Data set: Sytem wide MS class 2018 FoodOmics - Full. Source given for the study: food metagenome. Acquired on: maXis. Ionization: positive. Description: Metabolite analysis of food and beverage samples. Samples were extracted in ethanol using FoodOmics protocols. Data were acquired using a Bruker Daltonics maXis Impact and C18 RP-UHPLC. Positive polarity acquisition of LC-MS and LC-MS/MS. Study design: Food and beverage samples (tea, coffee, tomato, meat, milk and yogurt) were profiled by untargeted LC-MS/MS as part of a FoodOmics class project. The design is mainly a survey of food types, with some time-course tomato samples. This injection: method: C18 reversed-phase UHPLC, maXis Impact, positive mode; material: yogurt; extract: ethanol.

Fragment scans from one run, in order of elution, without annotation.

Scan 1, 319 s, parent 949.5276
173.129:7 201.125:15 226.120:8 245.115:100 246.118:12 300.194:22 340.163:19 342.182:16 365.220:9 427.272:7 453.250:14 455.268:17 463.260:10 472.295:9 537.304:9 583.327:41 584.330:15 609.344:8 638.354:16 827.435:26 828.436:12 933.544:8

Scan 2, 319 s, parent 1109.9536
197.131:5 263.140:22 264.141:4 296.195:5 300.193:6 340.162:10 360.194:100 361.196:19 365.217:3 409.247:4 453.245:4 459.260:5 463.260:5 638.352:8 707.378:4 834.469:3 933.543:6 934.551:4 968.030:4 1032.612:14 1033.614:10 1071.593:4

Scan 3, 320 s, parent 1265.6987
245.114:100 246.117:11 300.192:11 340.164:10 342.183:11 355.165:8 409.250:7 455.267:13 472.294:6 583.327:61 584.329:20 638.354:18 639.358:6 682.396:6 707.381:7 827.434:44 828.435:16 933.545:7 968.527:6 1032.611:18 1033.617:10 1071.595:7

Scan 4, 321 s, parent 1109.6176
70.066:6 120.081:7 136.075:13 197.128:6 201.123:6 263.139:28 296.197:6 300.193:8 340.162:11 341.185:12 342.183:6 360.193:100 361.196:21 362.203:6 409.248:6 453.248:10 475.227:9 583.328:10 638.352:9 933.544:10 1032.613:17 1033.623:8

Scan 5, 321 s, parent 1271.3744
226.122:9 245.115:100 300.189:15 340.162:19 341.187:14 395.272:11 409.245:11 453.248:13 455.269:16 463.254:11 583.324:52 584.330:18 585.334:9 609.339:11 638.356:11 827.434:41 828.438:14 829.439:14 941.023:9 941.522:11 1032.618:11 1033.612:12

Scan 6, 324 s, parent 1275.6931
227.104:34 245.114:11 296.197:12 308.200:14 326.173:35 340.164:16 342.182:20 409.249:11 455.261:16 475.225:100 476.226:17 583.324:42 584.326:26 638.355:37 639.361:15 867.979:11 871.474:11 1032.617:33 1033.607:13 1057.541:33 1058.547:20 1059.538:13

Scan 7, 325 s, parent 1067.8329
201.124:44 226.119:43 227.104:49 296.198:39 300.193:74 326.173:44 340.163:100 342.183:33 453.248:50 455.264:31 463.257:39 514.236:40 583.325:85 584.329:39 609.340:31 638.351:71 707.378:36 933.549:51 968.027:34 968.530:40 1032.609:91 1033.615:59

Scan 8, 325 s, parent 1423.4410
227.102:25 300.193:29 326.172:48 340.164:22 395.269:20 409.249:28 455.267:26 583.326:100 584.328:36 613.303:29 638.352:80 639.355:25 707.377:31 718.344:64 719.352:21 933.544:29 1032.613:74 1033.614:41 1071.591:30 1072.593:20 1300.666:62 1301.664:42

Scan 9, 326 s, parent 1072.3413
120.082:42 136.075:32 169.135:32 173.128:44 197.129:35 201.124:81 226.120:66 227.105:37 245.132:40 296.198:37 300.193:100 326.173:50 340.164:85 453.249:67 463.257:38 583.327:90 584.330:33 638.351:58 639.355:38 933.538:38 1032.613:76 1033.613:52

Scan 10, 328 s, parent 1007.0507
199.108:25 201.124:46 226.120:27 227.103:67 249.126:23 296.198:21 300.193:53 326.172:50 340.163:57 342.183:30 365.219:21 453.245:37 455.265:34 463.257:25 475.223:84 583.326:100 584.328:40 638.350:42 809.420:21 834.473:21 933.541:22 968.025:20

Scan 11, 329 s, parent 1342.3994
201.124:10 227.103:38 300.193:14 326.172:34 340.164:10 342.181:10 409.242:9 455.265:16 475.224:100 476.225:24 583.325:59 584.327:23 603.278:9 638.353:26 707.381:14 908.490:10 1032.611:28 1033.616:13 1057.538:50 1058.544:22 1059.544:10 1071.584:10

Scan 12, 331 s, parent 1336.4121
227.103:52 296.196:13 300.189:19 326.170:45 340.162:13 342.179:17 409.243:13 455.269:16 457.269:100 458.270:32 475.224:33 583.325:76 584.330:26 585.321:15 638.351:38 707.374:14 968.029:14 968.524:13 1032.611:35 1033.607:18 1039.588:57 1040.580:27

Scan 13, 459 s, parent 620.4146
125.990:4 269.937:3 289.944:7 323.256:18 329.958:4 331.954:10 333.948:4 351.961:6 373.963:4 391.975:4 393.969:18 413.979:9 415.972:12 455.988:18 457.983:5 475.995:22 477.988:37 478.996:5 540.006:100 541.011:12 558.015:37 559.018:5

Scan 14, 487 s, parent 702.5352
89.061:11 133.086:10 177.109:7 183.215:7 184.073:100 271.261:5 685.506:4 702.534:8

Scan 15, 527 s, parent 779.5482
184.073:28 337.102:3 365.116:3 779.550:100

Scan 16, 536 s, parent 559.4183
223.065:49 224.063:19 225.046:44 226.045:22 227.041:41 281.056:12 283.049:23 285.011:25 286.011:20 287.006:31 288.007:10 299.064:40 300.065:34 301.060:67 302.058:15 355.069:25 356.072:37 357.068:79 358.071:44 359.060:14 373.099:19 559.419:100

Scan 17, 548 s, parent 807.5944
184.073:8 365.106:4 409.294:76 410.297:20 411.302:3 421.293:100 422.297:37 423.273:2 423.300:3 423.348:2

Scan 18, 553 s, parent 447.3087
145.085:11 359.261:5 447.308:100

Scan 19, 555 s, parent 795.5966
409.293:100 410.296:26 411.300:5 653.550:10 654.552:2

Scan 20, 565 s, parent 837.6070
243.157:3 265.139:3 299.225:6 327.257:4 349.234:5 423.310:34 424.311:8 435.308:17 437.288:100 438.293:24 439.297:4

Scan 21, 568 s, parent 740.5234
83.085:2 97.101:2 111.115:2 121.101:3 135.118:4 247.247:3 265.250:11 308.296:5 337.108:4 339.289:5 601.531:3 603.535:100 604.539:19

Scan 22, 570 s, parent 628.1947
149.044:7 167.055:7 223.063:51 224.065:11 225.043:33 266.999:9 281.052:11 285.010:46 286.010:10 297.082:7 299.062:60 300.062:17 301.060:8 355.070:100 356.071:37 357.068:18 359.029:27 360.029:11 361.027:7 371.101:16 372.104:7 373.092:6

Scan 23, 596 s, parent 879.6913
305.980:18 307.001:4 451.340:100 452.344:28

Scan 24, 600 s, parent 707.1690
184.073:16 223.063:9 224.065:4 225.044:6 226.042:4 227.040:3 285.010:6 286.010:4 287.008:6 299.062:9 300.065:7 301.059:9 355.070:11 356.071:10 357.068:15 358.068:7 359.029:6 360.029:5 361.026:9 373.100:4 431.087:5 707.169:100

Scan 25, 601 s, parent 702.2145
167.054:9 184.074:16 223.063:53 224.064:12 225.043:34 281.050:18 285.011:27 286.010:9 297.082:11 299.062:54 300.063:15 301.058:9 355.070:100 356.070:35 357.069:19 359.028:51 360.030:18 371.102:26 372.102:9 429.089:22 430.090:9 445.120:7

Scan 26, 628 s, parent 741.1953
147.065:11 149.045:23 167.056:31 221.084:13 225.044:24 239.095:29 281.051:24 285.010:12 299.062:100 300.062:33 301.060:12 341.019:11 344.977:12 355.069:23 359.029:55 360.027:25 415.036:25 416.037:9 429.089:18 430.086:9 603.536:42 604.540:13

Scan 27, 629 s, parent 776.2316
167.054:10 223.064:27 224.065:7 225.043:18 281.050:10 285.010:27 286.010:8 297.083:9 299.062:52 300.064:12 301.059:9 341.017:7 355.070:100 356.071:34 357.068:17 359.029:39 360.029:13 361.029:10 371.100:30 372.103:13 429.089:21 430.090:10

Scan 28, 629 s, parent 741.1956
147.067:9 149.045:36 167.055:33 221.086:11 225.043:27 239.093:27 281.049:19 285.009:11 299.061:100 300.060:33 301.061:10 341.014:9 344.978:20 355.069:20 359.028:68 360.029:21 361.027:15 415.038:25 416.040:13 429.087:9 603.535:50 604.540:13

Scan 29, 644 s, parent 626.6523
269.941:3 289.951:2 331.949:3 332.955:3 355.069:3 365.109:3 393.971:3 394.977:4 395.974:3 456.988:4 475.996:5 477.003:6 478.989:6 479.995:3 540.006:6 541.008:11 542.011:7 559.022:5 622.028:5 623.031:100 624.032:68 625.037:8

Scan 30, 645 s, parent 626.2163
285.011:2 289.943:3 299.061:3 355.067:4 359.032:2 393.970:2 394.979:2 456.990:2 477.002:4 477.993:3 478.995:3 540.011:3 541.011:10 542.008:2 559.020:3 622.025:8 623.032:100 624.034:27

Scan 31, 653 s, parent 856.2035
167.054:7 223.067:8 225.048:7 281.047:6 285.010:10 287.008:8 299.065:11 300.052:6 301.058:7 355.069:31 356.069:13 357.067:33 358.068:10 359.025:10 361.030:8 362.028:8 371.101:8 372.106:11 373.099:10 430.088:9 431.086:10 856.209:100

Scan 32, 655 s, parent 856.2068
223.063:7 225.043:4 225.061:4 285.009:9 287.006:6 299.063:11 300.062:7 301.061:7 355.071:21 356.070:15 357.068:25 358.065:10 359.029:12 359.066:7 360.031:10 361.026:10 362.033:4 371.103:4 373.101:8 431.089:6 432.091:4 856.207:100

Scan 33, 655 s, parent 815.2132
147.065:10 149.044:37 167.056:37 221.083:15 225.042:20 239.095:41 240.095:10 267.004:9 281.050:15 285.009:45 299.062:100 300.059:13 341.021:12 344.974:17 355.070:95 356.072:45 357.069:27 359.029:41 360.026:11 415.031:17 418.994:16 429.083:11

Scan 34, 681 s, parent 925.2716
167.055:7 223.063:21 224.062:7 281.050:14 285.009:21 297.080:8 299.060:41 300.063:14 303.018:7 355.071:100 356.071:32 357.070:22 359.030:40 360.030:21 371.103:39 372.099:13 373.097:13 415.037:10 429.089:43 430.088:18 431.088:11 445.120:12

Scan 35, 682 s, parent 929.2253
167.054:3 223.063:5 285.011:5 286.011:4 299.063:10 300.062:4 301.060:4 355.071:20 356.070:14 357.071:9 358.067:3 359.026:11 360.030:6 361.029:6 371.104:6 372.104:6 373.094:5 429.088:7 430.087:4 431.086:4 446.127:2 929.224:100

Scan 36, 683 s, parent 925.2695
167.055:6 223.065:22 225.044:11 281.048:12 285.008:24 299.062:35 300.061:11 301.064:9 341.014:8 355.069:100 356.071:47 357.070:25 359.029:43 360.029:10 371.101:36 372.101:16 373.097:12 429.089:33 430.091:16 431.092:12 445.122:14 446.123:9

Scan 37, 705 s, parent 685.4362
685.435:100

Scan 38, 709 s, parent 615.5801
365.105:8 615.581:100

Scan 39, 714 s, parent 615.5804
365.110:4 615.581:100

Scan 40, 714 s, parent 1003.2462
299.064:3 301.061:3 355.068:8 356.065:5 357.065:5 371.098:4 373.087:3 429.088:4 445.123:3 1003.244:100

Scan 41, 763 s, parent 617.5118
393.972:22 475.997:26 477.995:28 540.008:75 558.015:45 615.573:47 617.516:100

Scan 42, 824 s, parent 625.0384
455.986:2 475.994:2 477.990:5 540.006:12 558.016:4 622.029:100 623.032:18

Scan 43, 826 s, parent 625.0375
393.971:2 455.987:2 475.993:2 477.989:5 540.006:11 558.017:4 622.029:100 623.032:17

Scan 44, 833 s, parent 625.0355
393.971:2 455.987:2 475.994:3 477.989:5 540.005:12 558.017:4 622.029:100 623.032:17

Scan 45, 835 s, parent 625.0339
393.971:2 455.987:2 475.994:3 477.989:5 540.006:12 558.017:4 622.029:100 623.032:18

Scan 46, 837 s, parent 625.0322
393.970:2 455.987:2 475.993:2 477.990:4 540.006:12 558.016:4 622.029:100 623.032:17
